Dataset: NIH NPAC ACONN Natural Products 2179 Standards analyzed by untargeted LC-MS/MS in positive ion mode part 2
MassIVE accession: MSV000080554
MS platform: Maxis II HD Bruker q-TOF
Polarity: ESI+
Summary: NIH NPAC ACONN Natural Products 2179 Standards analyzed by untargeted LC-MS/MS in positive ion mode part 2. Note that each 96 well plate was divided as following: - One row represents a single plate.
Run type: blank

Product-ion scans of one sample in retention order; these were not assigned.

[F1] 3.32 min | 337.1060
72.9352 46
79.0211 60
101.9518 106
105.0715 51
150.0474 68
152.9471 81
152.9679 44
152.9919 55
154.9412 43
155.0688 41
155.9777 46
164.9340 32
177.0194 44
197.9713 42
198.9165 38
205.0416 47
212.9952 45
248.8916 37
260.0651 39
267.0278 71
319.0898 45
337.1042 999

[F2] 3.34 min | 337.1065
79.0217 84
91.0540 75
109.0671 80
110.1032 52
111.0504 50
142.9537 50
144.0022 57
168.0007 50
174.9973 52
186.9753 67
199.0251 55
200.9597 56
201.9552 51
209.0164 82
217.9791 49
219.8783 64
233.9550 91
234.1349 80
235.0716 51
237.0565 52
257.9823 77
337.1061 999

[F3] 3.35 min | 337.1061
81.0684 558
101.9467 453
105.0345 907
137.0150 642
137.9609 465
149.0999 558
166.1580 442
167.0201 626
176.9663 634
183.8941 434
185.9866 469
192.9847 389
197.9761 999
223.1132 630
238.0564 401
241.0762 442
248.9358 650
276.9569 430
276.9993 602
280.9385 694
287.9848 490
318.0522 490

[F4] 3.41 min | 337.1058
101.9454 137
104.0147 82
127.0377 58
146.9727 54
149.0218 55
149.0729 75
155.9819 141
159.0064 64
161.0019 77
173.1339 71
182.9448 79
184.9493 65
197.9734 83
198.9674 70
199.9681 72
209.1245 130
211.9901 65
223.0876 83
259.0436 71
287.1595 109
293.9427 81
337.1053 999

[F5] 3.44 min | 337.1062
95.0493 70
120.9904 95
143.0850 80
150.8500 87
153.0255 64
183.0140 69
198.9173 66
198.9894 51
200.0488 53
212.2047 60
213.0061 80
217.9727 49
218.1046 64
219.0539 63
240.9092 75
247.0893 50
255.0598 55
258.9761 107
265.9338 82
313.8846 53
319.2267 61
337.1074 999

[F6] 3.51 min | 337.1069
84.0821 90
95.0856 168
101.9546 179
119.9595 325
120.8783 113
152.9872 65
158.9997 121
163.0244 65
183.8935 54
196.9221 91
199.0818 135
200.9936 100
212.9501 100
215.0210 66
215.9814 149
254.9899 87
276.9432 67
276.9868 54
296.2579 68
312.9271 67
319.1954 68
337.1055 999

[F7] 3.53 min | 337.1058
101.9490 127
109.0628 74
135.1178 49
152.9869 80
155.9827 36
156.9483 83
157.0149 65
164.9311 46
180.9746 109
198.9952 58
217.9833 42
219.0920 62
228.9993 90
278.0897 107
279.9562 68
290.8655 58
337.1084 999

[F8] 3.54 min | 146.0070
78.0154 487
78.9943 345
80.0226 345
84.0811 474
85.9991 489
87.9284 383
95.0122 355
96.0050 614
97.0017 702
99.0075 398
104.0130 740
108.9572 299
117.0580 299
123.9652 999
123.9927 527
124.9882 388
134.9166 226
138.9692 266

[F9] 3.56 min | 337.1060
91.0545 116
132.9544 88
163.0500 72
171.0185 56
174.9988 89
179.0251 102
194.0557 102
196.9407 51
197.9830 138
198.9086 133
216.9877 101
221.0184 100
250.9051 188
273.1565 87
277.0536 154
277.0892 123
287.0236 103
304.9439 138
308.0816 54
327.0052 135
330.2122 62
337.1060 999

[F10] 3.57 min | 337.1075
71.9479 64
105.0680 67
119.9548 119
137.9676 132
151.1134 99
169.9885 39
179.9620 94
183.9504 77
197.9656 65
199.9708 81
213.0568 51
217.9824 35
218.9286 67
219.0556 61
235.0248 33
260.9598 52
260.9939 55
273.2215 64
337.1092 999

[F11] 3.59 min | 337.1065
84.0806 73
93.9577 97
101.9488 101
117.0711 108
119.9605 62
135.0845 80
137.9754 80
147.0331 74
154.9803 74
158.0496 113
164.9913 84
166.9831 91
175.0782 120
197.9789 68
204.9987 74
214.9337 80
215.9841 163
258.9980 88
319.1663 88
326.9892 66
331.2339 123
337.1048 999

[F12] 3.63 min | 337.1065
94.0717 87
102.0859 54
107.0829 150
108.0829 73
137.9253 57
137.9703 78
150.9771 103
155.0590 74
155.9767 84
176.9691 75
185.0097 76
191.0568 61
194.9440 52
202.9465 63
204.9355 67
217.9828 43
228.0202 81
272.8817 69
280.1566 66
293.0952 42
337.1060 999

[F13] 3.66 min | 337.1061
79.0211 57
83.0865 133
101.9513 116
130.9982 68
134.9908 71
135.1139 55
137.9704 83
138.0988 81
138.8995 69
151.0226 79
163.8850 73
170.1108 105
183.0345 89
186.9733 63
190.9604 60
197.0910 63
215.9918 159
219.0510 68
290.8928 91
295.0501 101
317.2300 62
337.1034 999

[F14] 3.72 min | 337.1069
81.0513 97
83.0539 44
101.9495 152
137.9689 73
145.0199 88
155.9690 155
159.0124 142
169.0191 84
198.9244 74
200.9605 92
215.9885 94
243.1228 81
246.2332 125
249.0870 87
281.2664 97
317.2025 78
337.1084 999

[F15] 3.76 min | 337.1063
101.9531 56
109.0937 70
121.9615 51
136.9761 98
152.9841 48
155.0068 140
156.9780 61
169.0120 42
172.9801 35
179.9658 72
181.9605 81
183.8929 82
189.0006 42
197.9689 66
198.9998 45
199.0228 75
212.9129 49
259.0084 51
285.1900 39
291.1949 41
296.9292 108
337.1061 999

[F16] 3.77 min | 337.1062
84.0806 63
101.9507 92
118.9998 46
137.9760 117
153.0466 70
153.9427 77
165.0336 44
169.2000 65
178.0867 83
179.9785 74
192.9103 80
195.0269 74
198.9135 40
215.9843 178
244.9819 62
254.9406 38
263.1944 76
311.2003 54
317.2003 105
334.0944 96
337.1068 999

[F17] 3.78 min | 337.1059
79.0558 87
84.9595 64
101.9472 60
114.9551 70
134.9581 51
137.9388 51
139.9687 63
155.9866 63
165.9924 69
166.9700 111
173.0973 55
173.9803 50
177.0071 67
179.9677 127
197.9747 50
216.9414 102
218.8754 98
235.0579 43
271.0517 53
290.8771 75
293.0670 48
337.1054 999

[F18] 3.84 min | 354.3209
75.0239 508
79.0190 712
95.0158 471
95.0846 127
97.0804 157
99.0647 299
101.0409 111
113.0829 229
117.0736 677
118.0771 148
122.1063 128
131.0882 177
145.1044 122
234.0107 133
234.9850 115
259.2146 170
289.2682 133
293.2574 199
295.2839 169
313.2932 495
314.3035 126
331.3035 999

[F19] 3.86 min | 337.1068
111.0792 74
119.9598 53
134.1005 74
149.0984 91
152.9842 87
155.0891 119
160.0391 82
185.0527 94
201.1677 76
211.1283 101
215.9678 76
223.0441 36
223.0906 153
234.9613 106
236.8805 42
264.0345 49
296.3214 141
319.2321 128
319.3170 49
337.1057 999

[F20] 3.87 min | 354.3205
75.0268 230
77.0059 281
77.0414 163
79.0207 999
80.0226 203
81.0011 163
93.0374 328
95.0160 409
97.0306 186
97.0468 253
111.0571 138
113.0291 174
115.0577 225
117.0731 456
135.0789 145
139.1048 126
145.0678 141
273.9320 137
295.2784 179
313.2928 290
331.3036 429
354.3230 153

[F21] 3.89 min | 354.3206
77.0027 238
79.0202 999
91.0587 121
93.0342 227
95.0172 147
99.0614 200
103.0577 189
111.0617 305
113.0772 217
117.0742 279
129.0757 171
131.0896 253
132.0875 179
147.0847 217
149.1006 312
182.1201 132
295.2831 310
301.2551 131
313.2903 529
329.2906 187
331.2991 769
349.3198 194

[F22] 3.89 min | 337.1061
95.0851 115
101.9515 235
107.0523 209
124.9363 84
163.0286 103
176.9372 75
190.9679 64
199.9810 78
200.9627 49
216.9766 44
233.9453 62
247.0938 61
252.0454 105
296.1313 123
319.2180 68
323.1565 135
337.1063 999

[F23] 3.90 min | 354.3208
79.0209 999
80.9955 136
81.0691 185
85.0432 204
93.0350 355
95.0826 148
97.0310 501
99.0639 420
101.0352 164
103.0624 223
117.0714 522
125.0799 142
129.0705 138
143.0870 223
147.0835 239
147.1189 138
222.0565 185
289.1158 195
313.3039 656
314.2975 701
331.3035 677
337.0501 138

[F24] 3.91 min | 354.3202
75.0245 184
77.0062 162
79.0189 999
81.0014 140
84.0919 120
85.0510 104
93.0371 315
95.0179 453
97.0306 145
97.0503 146
99.0623 397
111.0495 113
117.0742 477
131.0524 132
135.0864 261
145.1042 98
155.1240 109
293.2642 170
295.2814 145
313.2982 225
329.2794 109
331.3021 393

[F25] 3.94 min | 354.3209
75.0265 172
77.0095 78
79.0202 999
81.0171 154
85.0475 149
95.0179 252
113.0307 141
113.0781 174
115.0560 155
121.0693 153
126.9186 93
135.0838 150
178.0325 81
233.0722 94
271.2374 80
293.2679 117
295.2814 93
308.9602 87
313.2678 182
313.2977 245
331.3036 401
349.2698 103

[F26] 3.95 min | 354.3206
75.0240 519
79.0199 999
80.0239 140
81.0030 148
89.0409 122
93.0381 281
95.0142 202
99.0600 184
108.0495 168
124.0521 120
128.1057 122
135.0839 140
154.1009 124
175.1615 123
209.0244 148
246.3102 151
293.2663 141
295.2833 148
313.2967 290
329.2871 146
331.3072 336
332.3040 275

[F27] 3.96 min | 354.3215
73.0095 133
77.0022 487
77.0459 135
79.0217 999
91.0531 134
95.0154 220
95.0815 145
97.0497 128
99.0584 145
103.0578 275
109.0991 135
115.0617 141
117.0746 278
131.0890 325
135.0834 147
184.1197 127
214.8759 144
229.2036 178
295.2843 245
313.2950 434
331.2981 915
336.2605 125

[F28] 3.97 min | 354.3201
75.0249 155
77.0018 220
77.0390 114
78.0039 164
79.0187 999
79.0393 113
93.0368 324
95.0151 150
99.0630 643
111.1193 121
117.0744 781
131.0527 194
131.0886 195
135.0836 149
147.0818 231
156.1281 121
192.0364 118
307.0589 130
313.2953 367
314.3140 113
331.3057 824
354.3206 209

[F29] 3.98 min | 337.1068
135.0051 97
145.0520 73
147.0041 61
152.0406 45
155.0605 48
167.0501 95
198.9804 35
215.9939 195
216.8733 40
245.2273 65
250.1110 78
302.2924 58
306.0661 45
310.2072 49
319.2185 33
337.1076 999

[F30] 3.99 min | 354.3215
75.0248 187
76.9892 159
77.0332 152
79.0202 999
93.0359 146
95.0167 393
97.0298 134
97.1012 154
99.0645 252
113.0768 362
115.0572 207
117.0747 329
131.0906 183
147.0839 139
149.0649 194
219.1886 134
233.1922 202
236.2517 165
296.2963 188
313.2925 690
314.2959 182
331.3023 655

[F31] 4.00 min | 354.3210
75.0260 194
78.9801 186
79.0186 999
80.0202 272
81.0696 262
95.0153 539
97.0491 188
99.0624 215
113.0264 225
117.0738 656
131.0923 186
143.0879 267
144.0881 205
145.0783 125
196.9947 138
251.2908 180
283.2661 145
299.9488 143
313.2933 593
314.2881 358
331.3042 932
332.3039 335

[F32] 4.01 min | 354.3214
75.0248 165
77.0066 180
79.0209 999
85.0993 98
93.0359 349
95.0170 134
97.0318 246
97.0481 337
99.0637 117
103.0490 110
113.0231 160
115.0572 258
117.0748 100
127.0956 158
131.0886 231
147.0848 312
159.1255 108
257.2355 125
295.2831 172
313.2935 230
314.2944 169
331.3031 940

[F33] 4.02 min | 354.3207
75.0247 180
77.0014 192
77.0417 252
79.0202 999
81.0166 118
95.0151 311
97.0476 141
99.0625 292
115.0598 190
117.0729 416
118.0762 146
121.1039 106
131.0879 335
135.0833 248
137.0589 111
143.0882 111
154.9901 136
168.0554 106
295.2844 184
313.2928 779
331.3030 905
354.3193 112

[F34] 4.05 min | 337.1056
92.0579 100
105.0710 87
135.1257 146
154.9428 85
170.1015 142
181.9857 130
224.0316 103
235.1282 78
241.1586 71
245.0917 78
254.1012 163
255.0821 71
259.0118 98
264.9969 109
269.0273 72
276.8894 51
326.9430 108
337.1034 999

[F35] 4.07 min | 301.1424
131.8976 50
135.0551 83
144.9968 86
149.0503 67
152.0071 109
152.9689 159
154.9402 92
172.9542 98
194.9478 70
205.1248 74
212.9972 127
215.9865 108
245.0757 113
283.9632 45
301.1408 999

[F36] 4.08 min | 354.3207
75.0250 518
77.0420 226
79.0212 999
81.0258 128
95.0138 420
97.0307 185
97.0479 388
98.0492 125
99.0594 138
113.0330 143
113.0760 153
117.0724 556
126.1350 137
129.0700 254
131.0887 371
145.0680 160
147.0851 275
295.2855 142
313.2888 976
327.0513 167
331.3036 893
332.3020 246

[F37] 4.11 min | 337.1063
93.0738 113
105.0434 132
134.9943 68
137.9723 56
197.9680 67
198.9434 55
212.9869 48
215.9867 76
222.8999 64
243.0537 53
243.9384 41
245.1345 49
287.0443 77
331.2094 53
337.1050 999

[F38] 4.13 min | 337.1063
83.0854 112
93.0725 89
95.0880 103
137.9696 83
175.0082 68
200.9515 73
202.0420 199
223.1350 76
228.0863 67
241.0381 88
248.0619 95
255.1326 46
337.1070 999

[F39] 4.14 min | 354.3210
75.0249 465
77.0051 192
79.0194 999
80.0233 134
93.0368 353
95.0153 372
99.0600 205
103.0559 146
111.0452 258
113.0802 235
115.0573 107
117.0717 171
118.0727 134
129.0741 112
131.0889 233
143.0883 107
245.2248 115
295.2756 171
313.2908 468
314.3013 135
331.3054 834
332.3176 112

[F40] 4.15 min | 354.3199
77.0005 138
77.0403 254
79.0199 999
81.0722 184
93.0370 165
95.0162 103
97.0346 129
99.0609 101
101.0399 233
115.0650 182
117.0730 287
131.0514 112
131.0899 269
134.0733 160
143.0815 122
293.2689 124
295.2808 112
313.2932 400
331.2737 105
331.3055 510
332.3036 151
354.3154 103

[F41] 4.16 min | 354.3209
75.0260 146
77.0044 448
77.0972 108
79.0204 999
83.0875 180
93.0372 484
95.0178 139
97.0306 141
99.0625 382
113.0791 224
115.0565 173
117.0735 468
131.0892 253
145.1062 134
169.9040 120
215.1839 152
275.1111 107
295.2840 166
313.2933 970
324.3300 116
331.3064 779
349.3177 147

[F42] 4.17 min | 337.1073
81.0675 98
100.8923 101
126.0237 60
135.1134 72
137.9734 86
156.1376 106
159.0122 72
159.9957 72
172.9552 60
197.9748 42
221.1127 101
229.0910 81
233.2276 89
287.0018 87
337.1040 999

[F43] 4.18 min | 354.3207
75.0244 142
77.0405 260
79.0217 893
93.0345 153
95.0157 406
97.0300 129
97.0471 308
98.9095 140
99.0650 132
100.0758 133
102.0392 131
103.0562 248
107.0516 222
113.0766 241
117.0738 633
119.0519 137
131.0911 138
147.0848 207
313.2921 437
331.3025 999
332.3050 204
354.3180 147

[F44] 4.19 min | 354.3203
77.0054 109
78.0447 74
79.0202 999
95.0157 241
95.0526 111
97.0298 235
99.0631 163
113.0234 104
117.0722 140
131.0863 152
141.1081 88
145.0662 98
147.0821 142
271.2493 63
282.2233 63
295.2886 108
307.2335 64
313.2933 393
314.2969 77
331.3045 481
332.3053 116
354.3179 101

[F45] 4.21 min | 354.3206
75.0264 131
79.0196 963
93.0367 194
95.0186 433
97.0328 155
97.0478 116
99.0604 96
101.0405 99
103.0578 114
113.0795 385
117.0712 556
131.0882 441
135.0871 124
141.1086 125
147.0826 106
149.0990 176
153.1649 111
161.1003 143
295.2828 413
313.2973 999
331.3031 437
349.3180 220

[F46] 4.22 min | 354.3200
77.0053 116
77.0407 112
79.0205 999
85.0432 125
93.0360 155
95.0159 418
96.0729 111
97.0313 384
99.0627 311
115.0587 196
117.0738 275
145.1022 118
147.0817 266
149.1013 163
204.0953 138
229.1999 106
265.2387 121
295.2861 120
301.2544 151
313.2933 763
314.2976 101
331.3042 971

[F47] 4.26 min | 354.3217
75.0258 133
77.0066 140
77.0408 265
79.0213 999
81.0022 132
85.0477 165
93.0360 208
95.0152 150
97.0323 127
99.0619 125
113.0273 259
113.0772 106
117.0716 307
129.0739 88
131.0871 119
145.1064 114
147.0864 115
295.2790 116
313.2946 347
314.2979 152
331.3052 632
332.3153 91

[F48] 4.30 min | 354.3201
77.0048 261
77.0414 168
79.0211 999
81.0015 92
85.0438 113
93.0368 170
95.0155 246
97.0321 252
97.0475 127
99.0619 226
103.0600 89
117.0708 292
131.0913 95
135.0871 120
143.0897 104
149.0997 132
239.2215 90
295.2798 135
313.2904 389
314.2902 97
331.3044 384
332.3013 150

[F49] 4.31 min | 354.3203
75.0258 475
77.0063 246
77.0419 101
79.0201 999
85.0455 128
93.0363 119
95.0155 198
97.0315 137
99.0627 260
113.0343 131
117.0706 669
129.0751 145
130.1366 111
131.0905 202
135.0819 127
147.0838 258
293.2783 87
295.2795 184
313.2929 716
331.3029 965
349.2278 98
349.3167 127

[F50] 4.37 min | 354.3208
75.0244 470
77.0058 157
79.0015 121
79.0217 999
81.0686 87
91.0571 114
93.0363 189
95.0168 235
95.0857 99
97.0311 253
99.0619 339
111.0650 130
113.0790 157
117.0733 264
131.0875 145
135.0847 214
145.1059 127
147.0846 227
295.2813 213
313.2944 711
314.2980 132
331.3055 925

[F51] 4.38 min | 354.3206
75.0248 238
77.0044 221
77.0388 180
79.0196 999
80.9994 93
91.0552 274
93.0370 290
95.0149 218
97.0489 158
99.0627 258
115.0568 92
117.0736 513
131.0515 113
131.0887 467
135.0836 91
143.0895 87
147.0833 87
285.2661 93
295.2789 237
313.2957 600
331.3047 839
332.3099 206

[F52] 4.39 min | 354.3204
79.0200 999
81.0724 79
93.0362 82
95.0169 297
97.0166 78
97.0456 148
99.0626 242
101.0429 113
113.0779 141
117.0723 333
129.0723 99
135.0496 74
147.0851 106
227.2228 85
245.2363 78
295.2845 317
303.2777 93
313.2921 715
314.2984 165
331.3040 918
332.3031 148
349.3149 140

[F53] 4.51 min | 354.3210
75.0250 177
77.0042 229
79.0205 999
93.0369 236
95.0159 340
97.0305 152
99.0272 58
99.0625 352
105.0375 70
113.0793 202
117.0726 181
129.0735 67
131.0907 227
149.0982 64
210.2107 57
245.2286 164
295.2791 164
313.2940 476
331.3030 543
332.3080 173
349.3216 154
354.3222 112

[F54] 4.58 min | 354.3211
75.0244 206
77.0054 128
79.0196 999
85.0456 121
91.0574 128
93.0359 174
95.0149 456
97.0479 250
99.0626 281
103.0570 177
107.0568 129
113.0275 124
113.0796 195
115.0573 100
117.0733 579
129.0751 102
131.0897 160
135.0819 135
147.0874 132
295.2864 314
313.2975 600
331.3045 958

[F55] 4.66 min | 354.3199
75.0244 52
77.0044 89
77.0424 77
79.0210 999
80.0249 98
93.0354 119
95.0140 135
97.0348 120
99.0611 142
101.0414 102
107.0502 56
111.0456 58
113.0277 144
115.0564 71
117.0746 201
127.0912 54
129.0719 67
131.0903 70
295.2839 86
313.2951 278
331.3063 571
349.3116 56

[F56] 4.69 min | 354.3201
71.0861 84
77.0046 250
79.0205 999
93.0360 221
95.0157 202
95.0495 88
97.0300 141
97.0451 103
99.0628 219
103.0559 142
111.0646 106
113.0285 136
113.0781 80
115.0588 124
117.0731 493
131.0874 146
135.0854 131
147.0841 128
295.2843 162
313.2927 531
331.2997 392
349.3115 113

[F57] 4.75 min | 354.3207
77.0055 253
79.0203 999
80.0262 115
93.0398 199
95.0176 196
97.0334 229
97.0464 254
99.0604 123
103.0572 122
107.0581 119
113.0274 237
113.0751 136
115.0570 163
117.0724 317
131.0880 188
135.0863 113
147.0816 128
285.0065 169
295.2875 126
313.2954 745
331.3068 901
332.3136 118

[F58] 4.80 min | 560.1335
89.0588 18
95.0861 26
121.0661 18
191.1447 13
203.1148 11
223.0653 13
225.0520 12
227.0044 12
285.1718 13
286.1663 19
287.0092 12
288.0023 22
339.0396 25
376.0353 15
408.4508 12
455.3735 13
473.1954 23
516.3098 19
544.0158 15
552.7687 17
558.1213 21
560.1328 999

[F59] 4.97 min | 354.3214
75.0256 279
77.0045 102
79.0192 988
81.0705 97
93.0369 191
95.0172 206
99.0621 102
103.0570 129
113.0272 91
117.0732 317
131.0875 246
135.0836 139
147.0804 91
149.0971 95
285.2614 102
295.2812 146
313.2944 615
314.2925 201
329.2867 107
331.3027 999
332.3130 154
354.3229 108

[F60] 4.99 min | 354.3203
75.0240 139
77.0042 247
77.0403 101
79.0194 999
85.0481 168
95.0168 225
99.0632 136
115.0567 102
117.0716 221
131.0867 246
135.0851 102
147.0893 207
203.1839 78
222.0614 154
295.2731 84
313.2927 675
314.2998 191
331.3059 835
332.3067 138
333.9465 79
349.3114 78
350.3167 125

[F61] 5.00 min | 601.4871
164.9869 43
179.0026 103
180.9788 98
182.9981 47
194.9965 107
196.9755 45
197.0125 391
198.0108 40
198.9891 211
210.9914 62
213.0070 351
214.0063 65
214.9864 211
217.0030 111
229.0018 260
230.0032 65
231.0179 76
232.9990 219
247.0134 193
267.0887 66
281.1066 82
601.4875 999

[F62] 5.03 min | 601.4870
164.9862 59
179.0008 103
180.9804 103
182.9966 45
194.9944 151
197.0119 415
198.9912 229
210.9944 59
213.0067 387
214.9850 181
215.0204 42
217.0020 106
229.0028 440
230.0013 54
231.0187 101
232.9977 147
234.0029 38
247.0115 163
248.0117 44
267.0913 93
281.1037 97
601.4875 999

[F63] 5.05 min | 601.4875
164.9860 66
179.0027 93
180.9818 108
182.9943 70
194.9954 175
196.9752 78
197.0121 505
198.0137 50
198.9911 242
199.9914 51
210.9911 125
213.0075 478
214.0066 75
214.9860 218
215.0205 62
217.0020 128
229.0021 462
231.0163 119
232.9975 193
247.0111 359
267.0905 84
601.4909 999
